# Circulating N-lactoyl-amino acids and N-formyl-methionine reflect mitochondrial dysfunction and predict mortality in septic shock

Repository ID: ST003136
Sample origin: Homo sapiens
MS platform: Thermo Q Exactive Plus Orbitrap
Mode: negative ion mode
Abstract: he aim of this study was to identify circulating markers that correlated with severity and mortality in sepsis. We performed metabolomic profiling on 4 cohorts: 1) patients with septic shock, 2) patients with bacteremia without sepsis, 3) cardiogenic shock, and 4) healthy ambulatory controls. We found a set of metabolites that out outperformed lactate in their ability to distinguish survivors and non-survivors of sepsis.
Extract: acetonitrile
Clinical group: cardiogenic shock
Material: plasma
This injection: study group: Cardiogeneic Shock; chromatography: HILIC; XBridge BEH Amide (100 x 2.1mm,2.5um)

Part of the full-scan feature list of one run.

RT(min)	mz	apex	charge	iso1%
4.87	333.057	1.3e5	-	-
4.87	117.929	9.1e4	-	-
4.87	204.088	8.6e4	-	-
4.87	278.981	8.5e4	-	-
4.87	345.002	8.3e4	-	-
4.87	112.937	8.1e4	-	-
4.87	200.986	7.9e4	-	-
4.87	212.060	7.0e4	-	-
4.87	214.049	5.3e4	-	-
4.87	361.007	4.5e4	-	-
4.87	102.038	4.2e4	-	-
4.89	134.895	4.4e5	-	-
4.89	227.961	4.4e5	-	-
4.89	98.025	4.3e5	-	-
4.89	326.109	3.6e5	1	13
4.89	307.047	3.3e5	-	-
4.89	135.012	3.2e5	-	-
4.89	476.025	2.8e5	-	-
4.89	156.053	2.5e5	-	-
4.89	291.109	1.6e5	-	-
4.89	129.032	1.6e5	-	-
4.89	104.036	1.5e5	-	-
4.89	200.969	1.5e5	-	-
4.89	189.040	1.3e5	-	-
4.89	84.046	9.9e4	-	-
4.89	334.095	6.8e4	-	-
4.89	80.965	5.8e4	-	-
4.89	191.108	3.2e4	-	-
4.90	281.067	8.9e5	-	-
4.90	79.957	8.4e5	-	-
4.90	418.001	4.9e5	-	-
4.90	310.114	4.6e5	-	-
4.90	124.002	4.1e5	-	-
4.90	521.033	3.4e5	-	-
4.90	275.032	3.4e5	-	-
4.90	286.978	2.7e5	-	-
4.90	543.015	2.5e5	-	-
4.90	126.012	2.5e5	-	-
4.90	564.997	2.2e5	-	-
4.90	174.077	2.1e5	-	-
4.90	251.018	2.0e5	-	-
4.90	164.000	1.8e5	-	-
4.90	257.078	1.7e5	-	-
4.90	369.121	1.7e5	-	-
4.90	345.097	1.7e5	-	-
4.90	150.017	1.7e5	-	-
4.90	285.095	1.4e5	-	-
4.90	124.014	1.3e5	-	-
4.90	210.038	1.3e5	-	-
4.90	338.109	8.8e4	-	-
4.90	176.002	7.9e4	-	-
4.90	124.053	7.5e4	-	-
4.90	433.974	6.5e4	-	-
4.90	343.995	5.8e4	-	-
4.90	157.050	5.2e4	-	-
4.90	106.981	4.9e4	-	-
4.90	328.125	4.5e4	-	-
4.90	190.072	3.5e4	-	-
4.92	255.087	2.8e5	-	-
4.92	185.057	2.7e5	-	-
4.92	298.160	2.1e5	-	-
4.92	306.086	1.9e5	-	-
4.92	208.985	1.6e5	-	-
4.92	175.018	1.5e5	-	-
4.92	357.110	1.5e5	-	-
4.92	353.007	1.4e5	-	-
4.92	482.124	1.2e5	-	-
4.92	116.029	9.9e4	-	-
4.92	297.973	8.8e4	-	-
4.92	90.010	7.0e4	-	-
4.92	246.003	6.9e4	-	-
4.92	223.098	6.7e4	-	-
4.92	411.032	6.4e4	-	-
4.92	302.000	6.3e4	-	-
4.92	351.011	5.7e4	-	-
4.92	207.990	5.5e4	-	-
4.92	145.050	5.4e4	-	-
4.92	293.043	4.5e4	-	-
4.94	206.010	5.6e5	-	-
4.94	292.140	2.5e5	-	-
4.94	334.081	9.7e4	-	-
4.94	123.056	6.8e4	-	-
4.94	337.094	5.6e4	-	-
4.94	156.001	5.5e4	-	-
4.94	94.005	3.7e4	-	-
4.94	159.030	3.1e4	-	-
4.96	102.056	6.3e5	-	-
4.96	349.125	1.9e5	-	-
4.96	181.009	1.6e5	-	-
4.96	158.989	5.9e4	-	-
4.96	172.098	4.4e4	-	-
4.98	116.972	4.5e5	-	-
4.98	96.970	4.0e5	-	-
4.98	181.966	3.7e5	-	-
4.98	245.043	3.4e5	-	-
4.98	293.069	2.8e5	-	-
4.98	192.029	2.7e5	-	-
4.98	239.991	1.6e5	-	-
4.98	158.119	1.3e5	-	-
4.98	183.963	1.3e5	-	-
4.98	247.041	9.6e4	-	-
4.98	202.109	7.5e4	-	-
4.98	247.094	5.9e4	-	-
5.00	261.029	7.2e5	-	-
5.00	213.113	4.4e5	-	-
5.00	128.072	4.2e5	-	-
5.00	193.017	3.3e5	-	-
5.00	288.014	1.3e5	-	-
5.00	118.969	1.2e5	-	-
5.02	90.019	7.9e5	-	-
5.02	285.083	6.8e5	-	-
5.02	291.103	6.1e5	-	-
5.02	278.062	5.2e5	-	-
5.02	283.068	5.1e5	-	-
5.02	129.019	4.2e5	-	-
5.02	142.051	3.5e5	-	-
5.02	160.061	3.2e5	-	-
5.02	360.066	2.2e5	-	-
5.02	465.162	2.1e5	-	-
5.02	332.130	1.4e5	-	-
5.02	264.088	1.3e5	-	-
5.02	112.040	1.1e5	-	-
5.02	108.030	1.1e5	-	-
5.02	355.146	9.3e4	-	-
5.04	248.072	8.4e5	-	-
5.04	111.020	4.2e5	-	-
5.04	125.007	4.0e5	-	-
5.04	326.146	3.7e5	-	-
5.04	332.166	3.3e5	-	-
5.04	173.093	3.1e5	-	-
5.04	243.124	1.5e5	-	-
5.04	309.088	1.5e5	-	-
5.04	220.944	1.0e5	-	-
5.04	223.062	1.0e5	-	-
5.04	174.060	9.6e4	-	-
5.06	163.025	8.9e5	-	-
5.06	217.048	8.3e5	1	11
5.06	132.067	7.8e5	-	-
5.06	296.135	7.6e5	-	-
5.06	199.098	7.1e5	-	-
5.06	451.147	6.3e5	-	-
5.06	176.039	3.9e5	-	-
5.06	302.155	3.3e5	-	-
5.06	185.057	3.1e5	-	-
5.06	115.053	2.7e5	-	-
5.06	353.157	2.5e5	-	-
5.06	362.122	2.3e5	-	-
5.06	356.102	2.2e5	-	-
5.06	270.092	2.0e5	-	-
5.06	125.004	2.0e5	-	-
5.06	225.054	1.8e5	-	-
5.06	192.088	9.5e4	-	-
5.06	107.024	9.1e4	-	-
5.06	375.141	8.9e4	-	-
5.06	143.021	8.6e4	-	-
5.06	344.134	8.5e4	-	-
5.08	364.162	7.7e5	1	17
5.08	179.048	6.8e5	-	-
5.08	370.181	5.9e5	1	16
5.08	269.088	4.9e5	-	-
5.08	272.098	4.5e5	-	-
5.08	201.113	4.4e5	-	-
5.08	259.013	3.8e5	-	-
5.08	91.029	3.7e5	-	-
5.08	334.126	3.7e5	-	-
5.08	401.698	2.8e5	-	-
5.08	88.012	2.7e5	-	-
5.08	112.017	2.7e5	-	-
5.08	311.666	2.2e5	-	-
5.08	378.140	2.2e5	-	-
5.08	264.072	1.8e5	-	-
5.08	225.007	1.8e5	-	-
5.08	113.028	1.8e5	-	-
5.08	84.009	1.7e5	-	-
5.08	103.029	1.6e5	-	-
5.08	241.093	1.5e5	-	-
5.08	552.192	1.4e5	-	-
5.08	404.708	1.3e5	-	-
5.08	263.013	1.2e5	-	-
5.08	151.026	1.0e5	-	-
5.08	284.579	7.7e4	-	-
5.10	191.056	8.6e5	-	-
5.10	185.067	6.3e5	-	-
5.10	133.051	4.2e5	-	-
5.10	145.062	4.2e5	-	-
5.10	407.096	3.7e5	-	-
5.10	278.118	3.5e5	-	-
5.10	87.045	3.2e5	-	-
5.10	318.114	3.1e5	-	-
5.10	394.136	2.6e5	-	-
5.10	312.094	2.5e5	-	-
5.10	313.115	2.3e5	-	-
5.10	185.065	2.3e5	-	-
5.10	340.146	2.0e5	-	-
5.10	331.146	1.8e5	-	-
5.10	246.981	1.7e5	-	-
5.10	86.025	1.7e5	-	-
5.10	307.084	1.6e5	-	-
5.10	92.031	1.5e5	-	-
5.10	328.107	1.4e5	-	-
5.10	99.028	1.3e5	-	-
5.10	122.025	8.0e4	-	-
5.10	243.049	6.6e4	-	-
5.10	238.994	6.5e4	-	-
5.12	216.099	5.9e5	-	-
5.12	182.997	4.3e5	-	-
5.12	324.131	3.8e5	-	-
5.12	162.059	3.8e5	-	-
5.12	112.986	2.4e5	-	-
5.12	113.020	2.4e5	-	-
5.12	89.021	2.1e5	-	-
5.12	371.126	1.9e5	-	-
5.12	249.061	1.9e5	-	-
5.12	293.176	1.4e5	-	-
5.12	231.099	1.2e5	-	-
5.12	340.126	1.1e5	-	-
5.12	313.105	9.7e4	-	-
5.12	200.986	9.6e4	-	-
5.12	554.193	8.5e4	-	-
5.14	143.024	6.2e5	-	-
5.14	311.110	3.7e5	-	-
5.14	277.087	2.1e5	-	-
5.14	271.067	2.0e5	-	-
5.14	184.991	1.8e5	-	-
5.14	345.161	1.3e5	-	-
5.14	88.041	1.1e5	-	-
5.14	174.037	1.0e5	-	-
5.14	213.125	9.0e4	-	-
5.16	122.045	8.9e5	-	-
5.16	159.077	6.4e5	-	-
5.16	77.016	5.3e5	-	-
5.16	231.082	4.9e5	-	-
5.16	316.117	4.9e5	-	-
5.16	156.027	4.2e5	-	-
5.16	171.066	4.2e5	-	-
5.16	219.064	4.0e5	-	-
5.16	117.033	3.7e5	-	-
5.16	110.045	3.3e5	-	-
5.16	202.120	3.2e5	-	-
5.16	104.062	2.9e5	-	-
5.16	377.146	2.8e5	-	-
5.16	153.092	2.8e5	-	-
5.16	192.045	2.5e5	-	-
5.16	401.076	2.4e5	-	-
5.16	335.129	2.1e5	-	-
5.16	121.039	2.0e5	-	-
5.16	120.045	1.9e5	-	-
5.16	86.052	1.7e5	-	-
5.16	205.052	1.7e5	-	-
5.16	339.141	1.6e5	-	-
5.16	316.097	1.5e5	-	-
5.16	204.051	1.2e5	-	-
5.16	159.030	8.1e4	-	-
5.16	157.037	7.8e4	-	-
5.16	113.989	7.1e4	-	-
5.18	244.094	8.7e5	-	-
5.18	99.009	7.6e5	-	-
5.18	378.151	7.2e5	-	-
5.18	153.017	6.9e5	-	-
5.18	97.030	6.8e5	-	-
5.18	117.019	6.5e5	-	-
5.18	76.040	6.4e5	-	-
5.18	102.046	6.1e5	-	-
5.18	370.156	5.7e5	-	-
5.18	364.137	5.3e5	-	-
5.18	115.040	5.1e5	-	-
5.18	225.062	5.1e5	-	-
5.18	173.987	4.6e5	-	-
5.18	567.317	4.4e5	-	-
5.18	127.001	4.1e5	-	-
5.18	310.098	4.0e5	1	19
5.18	107.035	3.8e5	-	-
5.18	275.108	3.8e5	-	-
5.18	94.039	3.7e5	-	-
5.18	425.142	3.6e5	-	-
5.18	99.045	3.5e5	-	-
5.18	227.079	3.5e5	-	-
5.18	267.079	3.4e5	-	-
5.18	169.070	3.1e5	-	-
5.18	237.091	2.9e5	-	-
5.18	88.040	2.8e5	-	-
5.18	152.056	2.7e5	-	-
5.18	81.035	2.7e5	-	-
5.18	128.005	2.6e5	-	-
5.18	327.100	2.6e5	-	-
5.18	153.059	2.2e5	-	-
5.18	186.077	2.0e5	-	-
5.18	125.053	1.9e5	-	-
5.18	91.059	1.9e5	-	-
5.18	547.169	1.8e5	-	-
5.18	381.150	1.8e5	-	-
5.18	183.061	1.8e5	-	-
5.18	151.059	1.6e5	-	-
5.18	107.042	1.6e5	-	-
5.18	126.028	1.5e5	-	-
5.18	207.051	1.4e5	-	-
5.18	121.033	1.3e5	-	-
5.18	565.302	1.3e5	-	-
5.18	413.116	1.3e5	-	-
5.18	387.122	1.3e5	-	-
5.18	309.132	1.1e5	-	-
5.18	210.071	1.0e5	-	-
5.18	116.026	9.9e4	-	-
5.18	111.009	9.8e4	-	-
5.18	130.041	9.7e4	-	-
5.18	158.034	9.6e4	-	-
5.18	128.010	8.8e4	-	-
5.18	115.001	8.8e4	-	-
5.20	324.073	8.9e5	-	-
5.20	282.084	4.8e5	-	-
5.20	553.189	4.5e5	-	-
5.20	120.057	4.2e5	-	-
5.20	261.059	3.8e5	-	-
5.20	329.109	2.8e5	-	-
5.20	431.162	2.7e5	-	-
5.20	181.029	2.5e5	-	-
5.20	321.080	2.4e5	-	-
5.20	319.663	2.2e5	-	-
5.20	412.705	2.1e5	-	-
5.20	498.063	1.9e5	-	-
5.20	201.038	1.8e5	-	-
5.20	171.041	1.8e5	-	-
5.20	91.004	1.6e5	-	-
5.20	303.112	1.6e5	-	-
5.20	403.700	1.6e5	-	-
5.20	109.041	1.6e5	-	-
5.20	195.051	1.5e5	-	-
5.20	226.083	1.1e5	-	-
5.20	171.027	1.1e5	-	-
5.20	110.025	8.6e4	-	-
5.22	321.113	8.9e5	-	-
5.22	253.057	5.6e5	-	-
5.22	282.120	5.2e5	-	-
5.22	142.020	5.0e5	-	-
5.22	259.077	5.0e5	-	-
5.22	288.140	4.5e5	-	-
5.22	130.051	3.1e5	-	-
5.22	262.123	1.6e5	-	-
5.22	193.072	1.5e5	-	-
5.22	558.211	1.1e5	-	-
5.24	135.034	3.8e5	-	-
5.24	305.023	3.7e5	-	-
5.24	559.209	3.2e5	-	-
5.24	162.041	3.1e5	-	-
5.24	135.037	2.2e5	-	-
5.24	118.051	1.8e5	-	-
5.24	176.056	1.2e5	-	-
5.24	265.093	9.2e4	-	-
5.24	178.072	7.0e4	-	-
5.25	132.067	6.3e5	-	-
5.25	275.054	2.0e5	-	-
5.25	133.014	2.0e5	-	-
5.25	312.130	1.4e5	-	-
5.25	99.020	1.3e5	-	-
5.25	217.108	1.2e5	-	-
5.25	277.051	7.4e4	-	-
5.25	129.092	6.0e4	-	-
5.25	150.056	5.8e4	-	-
5.27	145.014	7.4e5	-	-
5.27	353.105	4.6e5	-	-
5.27	245.043	3.9e5	-	-
5.27	278.070	3.6e5	-	-
5.27	168.981	2.8e5	-	-
5.27	256.094	2.8e5	-	-
5.27	158.082	2.8e5	-	-
5.27	160.089	2.3e5	-	-
5.27	464.208	2.1e5	-	-
5.27	286.025	1.5e5	-	-
5.27	230.103	1.2e5	-	-
5.27	310.999	8.6e4	-	-
5.27	87.020	8.1e4	-	-
5.27	96.970	5.3e4	-	-
5.27	141.030	4.8e4	-	-
5.29	124.015	6.5e5	-	-
5.29	96.021	6.4e5	-	-
5.29	183.029	3.7e5	-	-
5.29	379.013	3.2e5	-	-
5.29	96.960	3.0e5	-	-
5.29	278.981	2.8e5	-	-
5.29	372.042	2.8e5	-	-
5.29	187.098	2.7e5	-	-
5.29	373.005	2.4e5	-	-
5.29	285.002	2.3e5	-	-
5.29	343.995	1.6e5	-	-
5.29	88.988	1.2e5	-	-
5.29	199.007	1.2e5	-	-
5.29	112.999	1.1e5	-	-
5.29	174.041	1.0e5	-	-
5.29	114.934	9.6e4	-	-
5.29	157.051	7.5e4	-	-
5.29	84.951	6.5e4	-	-
5.29	156.005	6.5e4	-	-
5.29	123.056	4.7e4	-	-
5.29	114.936	4.2e4	-	-
5.31	209.067	8.1e5	-	-
5.31	144.030	5.7e5	-	-
5.31	189.003	5.4e5	-	-
5.31	85.005	4.0e5	-	-
5.31	293.114	2.4e5	-	-
5.31	117.929	1.9e5	-	-
